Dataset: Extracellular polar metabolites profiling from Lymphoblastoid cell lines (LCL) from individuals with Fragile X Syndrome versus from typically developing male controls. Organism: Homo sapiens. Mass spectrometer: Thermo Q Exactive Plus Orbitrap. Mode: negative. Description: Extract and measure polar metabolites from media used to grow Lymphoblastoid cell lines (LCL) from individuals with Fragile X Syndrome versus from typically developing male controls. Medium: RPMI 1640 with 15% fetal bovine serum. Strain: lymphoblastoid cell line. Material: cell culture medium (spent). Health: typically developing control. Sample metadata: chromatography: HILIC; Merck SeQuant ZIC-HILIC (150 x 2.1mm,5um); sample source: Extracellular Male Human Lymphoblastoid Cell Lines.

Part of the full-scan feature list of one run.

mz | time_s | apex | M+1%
141.029 | 42 | 7.6e4 | -
76.987 | 42 | 6.9e4 | -
112.050 | 42 | 6.8e4 | -
152.082 | 42 | 6.8e4 | -
141.020 | 42 | 6.7e4 | -
180.041 | 42 | 6.4e4 | -
176.065 | 42 | 6.2e4 | -
163.070 | 42 | 5.6e4 | -
174.086 | 42 | 5.6e4 | -
185.070 | 42 | 5.3e4 | -
160.087 | 42 | 4.7e4 | -
92.994 | 45 | 7.0e4 | -
163.025 | 45 | 5.4e4 | -
188.082 | 45 | 4.8e4 | -
147.075 | 45 | 4.7e4 | -
99.055 | 45 | 4.7e4 | -
136.998 | 50 | 6.1e4 | -
199.081 | 50 | 5.0e4 | -
188.939 | 50 | 4.8e4 | -
121.028 | 55 | 1.9e5 | -
83.032 | 58 | 5.9e4 | -
123.044 | 58 | 5.1e4 | -
124.014 | 59 | 4.7e4 | -
115.014 | 61 | 9.8e4 | -
106.043 | 61 | 9.3e4 | -
136.998 | 61 | 9.1e4 | -
126.030 | 61 | 7.1e4 | -
180.041 | 61 | 6.6e4 | -
115.002 | 61 | 6.4e4 | -
122.024 | 61 | 5.3e4 | -
85.003 | 61 | 4.9e4 | -
199.098 | 61 | 4.7e4 | -
112.003 | 61 | 4.7e4 | -
117.020 | 62 | 2.2e5 | -
170.071 | 62 | 8.7e4 | -
190.061 | 62 | 8.6e4 | -
186.041 | 62 | 6.7e4 | -
164.057 | 62 | 6.3e4 | -
99.055 | 62 | 5.8e4 | -
120.032 | 62 | 5.6e4 | -
